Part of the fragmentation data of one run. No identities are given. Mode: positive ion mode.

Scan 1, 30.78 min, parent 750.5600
283.172 / 0.09
453.284 / 0.10
494.567 / 0.09
507.658 / 0.10
520.431 / 0.10
533.773 / 0.09
578.461 / 0.12
620.469 / 0.16
626.571 / 0.09
634.425 / 0.14
663.629 / 0.09
665.164 / 0.39
666.207 / 0.10
689.504 / 0.16
690.515 / 0.61
691.703 / 0.09
692.489 / 0.32
714.596 / 0.21
715.497 / 0.23
731.780 / 0.25
732.719 / 1.00
733.588 / 0.31

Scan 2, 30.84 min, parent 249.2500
118.137 / 0.31
123.118 / 0.01
132.085 / 1.00
187.185 / 0.01
189.139 / 0.02
191.070 / 0.02
193.103 / 0.01
203.203 / 0.02
205.147 / 0.01
207.064 / 0.01
213.186 / 0.01
231.207 / 0.10
232.197 / 0.01

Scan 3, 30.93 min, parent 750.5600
283.311 / 0.10
522.924 / 0.09
620.464 / 0.19
626.665 / 0.15
662.588 / 0.08
663.380 / 0.08
665.294 / 0.38
674.667 / 0.08
676.620 / 0.08
689.496 / 0.16
690.509 / 0.35
691.328 / 0.11
692.313 / 0.20
693.183 / 0.11
714.527 / 0.15
715.572 / 0.17
718.669 / 0.08
720.734 / 0.10
731.931 / 0.23
732.737 / 1.00
733.624 / 0.32
742.035 / 0.08

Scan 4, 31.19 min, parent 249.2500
118.105 / 0.28
132.135 / 1.00
161.174 / 0.01
187.178 / 0.01
189.072 / 0.02
191.088 / 0.01
203.170 / 0.02
205.073 / 0.01
207.137 / 0.01
221.219 / 0.01
231.135 / 0.10
232.115 / 0.01

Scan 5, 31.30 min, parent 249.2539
118.136 / 0.30
132.102 / 1.00
189.083 / 0.02
191.193 / 0.02
203.056 / 0.02
205.076 / 0.01
207.110 / 0.02
231.180 / 0.09
232.174 / 0.01

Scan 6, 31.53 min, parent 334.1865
97.126 / 0.17
109.137 / 0.15
127.120 / 0.09
141.166 / 0.09
149.036 / 0.11
157.120 / 0.11
167.129 / 0.10
171.179 / 0.28
215.148 / 0.40
267.229 / 0.09
273.108 / 0.09
274.262 / 0.39
276.196 / 0.14
288.171 / 0.10
290.301 / 0.11
291.149 / 0.15
292.314 / 0.14
298.183 / 0.14
299.227 / 0.13
306.187 / 0.10
316.200 / 1.00
317.214 / 0.82

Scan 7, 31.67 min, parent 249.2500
132.157 / 1.00
161.166 / 0.01
187.199 / 0.02
189.194 / 0.02
193.130 / 0.01
203.205 / 0.02
207.230 / 0.01
231.205 / 0.10
232.242 / 0.01

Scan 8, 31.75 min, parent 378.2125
97.033 / 0.04
99.109 / 0.04
111.078 / 0.03
115.046 / 0.05
141.140 / 0.03
151.130 / 0.02
157.144 / 0.03
248.105 / 0.04
290.261 / 0.02
293.044 / 0.03
318.204 / 0.10
319.169 / 0.08
320.209 / 0.04
332.188 / 0.03
336.123 / 0.02
337.049 / 0.03
342.339 / 0.03
343.207 / 0.02
350.135 / 0.02
360.249 / 0.28
361.158 / 0.13
378.218 / 1.00

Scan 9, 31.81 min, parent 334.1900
97.115 / 0.15
109.149 / 0.11
113.054 / 0.09
115.149 / 0.16
123.049 / 0.09
149.135 / 0.15
157.142 / 0.11
167.174 / 0.13
169.131 / 0.11
171.135 / 0.10
185.034 / 0.11
204.154 / 0.10
215.160 / 0.60
257.065 / 0.08
271.162 / 0.09
273.957 / 0.28
274.981 / 0.10
276.020 / 0.21
290.063 / 0.15
299.166 / 0.15
316.052 / 1.00
317.088 / 0.77

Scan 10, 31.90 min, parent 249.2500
118.095 / 0.28
132.127 / 1.00
187.205 / 0.01
189.074 / 0.02
191.179 / 0.01
203.178 / 0.02
207.200 / 0.02
231.149 / 0.12
232.193 / 0.01

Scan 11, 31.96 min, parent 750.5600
255.185 / 0.14
451.261 / 0.13
620.517 / 0.16
632.065 / 0.10
649.608 / 0.11
662.539 / 0.11
663.596 / 0.13
665.203 / 0.28
666.217 / 0.13
676.568 / 0.10
689.650 / 0.29
690.476 / 0.58
691.359 / 0.20
692.316 / 0.44
706.301 / 0.10
712.283 / 0.10
714.307 / 0.20
715.423 / 0.33
731.946 / 0.32
732.639 / 1.00
733.532 / 0.39
741.369 / 0.23

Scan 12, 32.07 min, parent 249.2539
118.137 / 0.31
132.109 / 1.00
161.109 / 0.01
189.173 / 0.02
203.186 / 0.02
204.977 / 0.01
207.186 / 0.02
213.159 / 0.01
221.118 / 0.02
231.167 / 0.09
232.202 / 0.01

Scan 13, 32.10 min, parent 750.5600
283.336 / 0.15
493.387 / 0.25
538.254 / 0.14
565.390 / 0.15
604.107 / 0.14
620.493 / 0.21
662.552 / 0.20
665.318 / 0.40
666.185 / 0.15
676.583 / 0.17
689.617 / 0.41
690.471 / 0.68
691.581 / 0.18
692.449 / 0.35
693.339 / 0.19
707.110 / 0.20
714.702 / 0.22
715.583 / 0.22
732.226 / 1.00
732.922 / 0.65
733.563 / 0.67
741.542 / 0.29

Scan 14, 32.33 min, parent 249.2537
118.077 / 0.27
132.114 / 1.00
187.185 / 0.01
189.173 / 0.01
191.181 / 0.02
203.130 / 0.02
205.050 / 0.02
207.102 / 0.02
213.201 / 0.01
231.140 / 0.09
232.106 / 0.01

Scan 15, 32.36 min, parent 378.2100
99.080 / 0.20
101.076 / 0.14
111.123 / 0.08
115.072 / 0.12
123.159 / 0.08
141.080 / 0.10
157.119 / 0.10
195.154 / 0.10
248.151 / 0.13
290.234 / 0.17
293.041 / 0.12
315.226 / 0.11
318.165 / 0.30
319.168 / 0.30
320.241 / 0.17
332.248 / 0.08
335.139 / 0.07
336.149 / 0.11
342.234 / 0.12
343.220 / 0.22
360.274 / 1.00
361.281 / 0.58

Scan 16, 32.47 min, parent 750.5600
479.426 / 0.17
493.471 / 0.15
618.677 / 0.15
620.453 / 0.28
634.646 / 0.15
662.555 / 0.15
665.312 / 0.38
676.393 / 0.18
687.457 / 0.21
689.825 / 0.30
690.512 / 0.69
691.318 / 0.16
692.423 / 0.36
704.498 / 0.22
705.792 / 0.15
714.789 / 0.13
715.510 / 0.19
720.598 / 0.18
732.138 / 0.27
732.785 / 1.00
733.482 / 0.54
741.496 / 0.17

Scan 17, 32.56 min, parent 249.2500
118.141 / 0.29
132.131 / 1.00
189.160 / 0.03
191.152 / 0.01
203.195 / 0.02
205.206 / 0.02
207.193 / 0.01
231.148 / 0.10
232.147 / 0.01

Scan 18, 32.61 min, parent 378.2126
97.064 / 0.82
99.044 / 1.00
100.876 / 0.37
103.915 / 0.34
115.075 / 0.58
123.082 / 0.38
129.071 / 0.40
148.944 / 0.35
165.800 / 0.39
180.099 / 0.49
190.049 / 0.35
198.979 / 0.36
206.150 / 0.44
214.768 / 0.42
290.258 / 0.42
360.220 / 0.60
360.258 / 0.68
368.763 / 0.39

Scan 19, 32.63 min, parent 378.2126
97.136 / 0.08
99.105 / 0.22
101.119 / 0.05
111.067 / 0.12
115.036 / 0.13
123.049 / 0.09
141.123 / 0.09
157.026 / 0.07
195.235 / 0.05
227.219 / 0.07
248.171 / 0.10
290.261 / 0.07
292.992 / 0.11
316.306 / 0.08
318.124 / 0.31
319.181 / 0.20
320.182 / 0.14
334.252 / 0.08
337.368 / 0.05
343.206 / 0.11
360.162 / 1.00
361.234 / 0.38

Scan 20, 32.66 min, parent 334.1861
97.055 / 0.14
101.063 / 0.12
109.117 / 0.08
113.110 / 0.11
123.152 / 0.09
155.146 / 0.12
157.054 / 0.10
169.055 / 0.19
204.196 / 0.12
215.135 / 0.53
246.120 / 0.13
257.220 / 0.08
271.130 / 0.14
274.213 / 0.39
275.001 / 0.16
275.888 / 0.14
290.192 / 0.09
291.053 / 0.08
299.189 / 0.11
306.297 / 0.11
316.190 / 1.00
317.194 / 0.50

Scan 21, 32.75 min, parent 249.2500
118.145 / 0.28
123.099 / 0.01
132.139 / 1.00
187.210 / 0.02
189.238 / 0.02
191.219 / 0.02
203.224 / 0.02
207.129 / 0.02
231.163 / 0.11

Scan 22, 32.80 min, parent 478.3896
137.086 / 0.07
319.251 / 0.07
348.316 / 0.11
365.234 / 0.08
379.296 / 0.08
391.282 / 0.09
393.098 / 0.11
404.337 / 0.08
416.316 / 0.07
417.444 / 0.10
418.271 / 0.30
419.222 / 0.32
420.236 / 0.20
421.139 / 0.24
433.434 / 0.10
435.289 / 0.16
437.234 / 0.08
442.267 / 0.09
443.308 / 0.24
460.301 / 0.84
461.296 / 1.00
462.378 / 0.07

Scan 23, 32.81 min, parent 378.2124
99.116 / 0.18
113.094 / 0.17
123.164 / 0.10
141.049 / 0.08
156.955 / 0.15
195.180 / 0.07
248.231 / 0.11
290.271 / 0.09
291.227 / 0.06
315.361 / 0.08
318.039 / 0.33
319.120 / 0.27
320.112 / 0.13
321.066 / 0.06
332.413 / 0.06
334.085 / 0.07
342.313 / 0.16
343.292 / 0.15
350.190 / 0.08
355.091 / 0.06
360.302 / 1.00
361.306 / 0.55

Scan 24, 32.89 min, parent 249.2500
118.120 / 0.28
132.113 / 1.00
187.207 / 0.01
189.181 / 0.02
191.206 / 0.01
203.215 / 0.02
205.079 / 0.01
207.209 / 0.02
231.181 / 0.12
232.154 / 0.01

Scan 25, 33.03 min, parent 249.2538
118.150 / 0.30
132.121 / 1.00
161.199 / 0.01
189.129 / 0.02
191.176 / 0.01
203.141 / 0.02
204.884 / 0.02
207.125 / 0.02
221.156 / 0.01
231.113 / 0.12

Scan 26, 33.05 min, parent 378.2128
97.064 / 1.00
99.044 / 0.83
102.975 / 0.40
119.047 / 0.42
123.081 / 0.54
125.058 / 0.37
176.995 / 0.37
232.240 / 0.39
318.186 / 0.43
360.216 / 0.39
360.284 / 0.52

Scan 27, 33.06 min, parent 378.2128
97.120 / 0.22
99.089 / 0.27
113.115 / 0.17
115.066 / 0.19
123.132 / 0.10
124.921 / 0.08
141.150 / 0.10
157.091 / 0.15
195.126 / 0.14
248.111 / 0.10
290.121 / 0.08
293.085 / 0.13
315.207 / 0.07
316.223 / 0.08
318.197 / 0.47
319.244 / 0.51
320.130 / 0.16
332.205 / 0.09
336.294 / 0.08
343.262 / 0.12
360.263 / 1.00
361.240 / 0.74

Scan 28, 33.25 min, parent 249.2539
118.118 / 0.30
132.102 / 1.00
189.175 / 0.02
191.173 / 0.02
203.198 / 0.02
207.185 / 0.02
221.142 / 0.01
231.128 / 0.10
232.162 / 0.01

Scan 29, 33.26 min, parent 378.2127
97.065 / 1.00
99.044 / 0.99
109.101 / 0.56
111.081 / 0.50
113.059 / 0.68
115.075 / 0.72
123.080 / 0.50
141.092 / 0.51
142.099 / 0.46
167.991 / 0.43
171.800 / 0.46
176.026 / 0.41
187.164 / 0.42
215.029 / 0.39
258.959 / 0.40
360.189 / 0.57
360.256 / 0.63
360.336 / 0.44
373.090 / 0.37

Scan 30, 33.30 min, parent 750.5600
493.392 / 0.13
617.468 / 0.07
620.447 / 0.13
632.046 / 0.07
634.633 / 0.08
663.556 / 0.09
665.330 / 0.27
666.219 / 0.08
674.313 / 0.08
676.372 / 0.21
689.772 / 0.31
690.615 / 0.43
691.621 / 0.14
692.477 / 0.28
704.516 / 0.14
705.793 / 0.08
715.504 / 0.09
716.353 / 0.07
731.905 / 0.21
732.776 / 1.00
733.589 / 0.26
741.561 / 0.12

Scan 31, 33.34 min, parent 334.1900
101.121 / 0.17
131.109 / 0.06
149.020 / 0.06
156.973 / 0.09
169.191 / 0.05
171.207 / 0.08
204.133 / 0.06
215.086 / 0.42
223.195 / 0.05
236.142 / 0.05
245.092 / 0.05
271.133 / 0.11
274.148 / 0.22
275.233 / 0.10
276.078 / 0.12
288.143 / 0.06
289.795 / 0.10
292.190 / 0.05
299.186 / 0.08
306.312 / 0.05
316.243 / 1.00
317.213 / 0.48

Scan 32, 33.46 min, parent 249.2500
118.118 / 0.27
132.131 / 1.00
176.056 / 0.01
187.156 / 0.02
189.066 / 0.02
191.153 / 0.01
203.134 / 0.02
207.137 / 0.02
231.113 / 0.10

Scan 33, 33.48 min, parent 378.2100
97.107 / 0.15
99.097 / 0.15
101.113 / 0.08
113.071 / 0.16
115.139 / 0.19
141.155 / 0.08
155.166 / 0.07
157.109 / 0.13
196.191 / 0.08
293.147 / 0.09
315.064 / 0.08
318.229 / 0.43
319.280 / 0.37
320.248 / 0.20
332.161 / 0.07
334.267 / 0.10
336.370 / 0.10
337.143 / 0.09
342.307 / 0.17
343.230 / 0.08
360.264 / 1.00
361.207 / 0.70

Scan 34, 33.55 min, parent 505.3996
329.326 / 0.05
349.319 / 0.06
375.277 / 0.08
387.105 / 0.05
391.115 / 0.06
405.260 / 0.07
416.744 / 0.05
417.349 / 0.11
421.011 / 0.06
429.212 / 0.07
431.343 / 0.12
443.368 / 0.08
445.148 / 0.39
446.155 / 0.11
447.159 / 0.25
461.385 / 0.08
469.276 / 0.13
470.187 / 0.06
478.423 / 0.06
487.279 / 1.00
488.379 / 0.37
497.028 / 0.19

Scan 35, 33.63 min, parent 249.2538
118.133 / 0.29
132.145 / 1.00
161.200 / 0.01
189.123 / 0.03
191.066 / 0.02
203.230 / 0.01
207.263 / 0.02
231.175 / 0.09

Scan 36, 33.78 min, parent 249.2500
118.095 / 0.28
132.127 / 1.00
189.172 / 0.02
191.112 / 0.01
203.221 / 0.01
205.143 / 0.01
207.128 / 0.01
221.235 / 0.01
231.118 / 0.11
232.071 / 0.01

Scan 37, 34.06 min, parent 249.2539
118.121 / 0.29
132.105 / 1.00
187.242 / 0.01
189.212 / 0.02
190.993 / 0.02
203.174 / 0.02
207.106 / 0.02
231.143 / 0.11
232.057 / 0.01

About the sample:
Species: Homo sapiens
MS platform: LTQ Velos ETD
Method: LC-MS/MS lipidomics positive mode
Material: blood plasma
Clinical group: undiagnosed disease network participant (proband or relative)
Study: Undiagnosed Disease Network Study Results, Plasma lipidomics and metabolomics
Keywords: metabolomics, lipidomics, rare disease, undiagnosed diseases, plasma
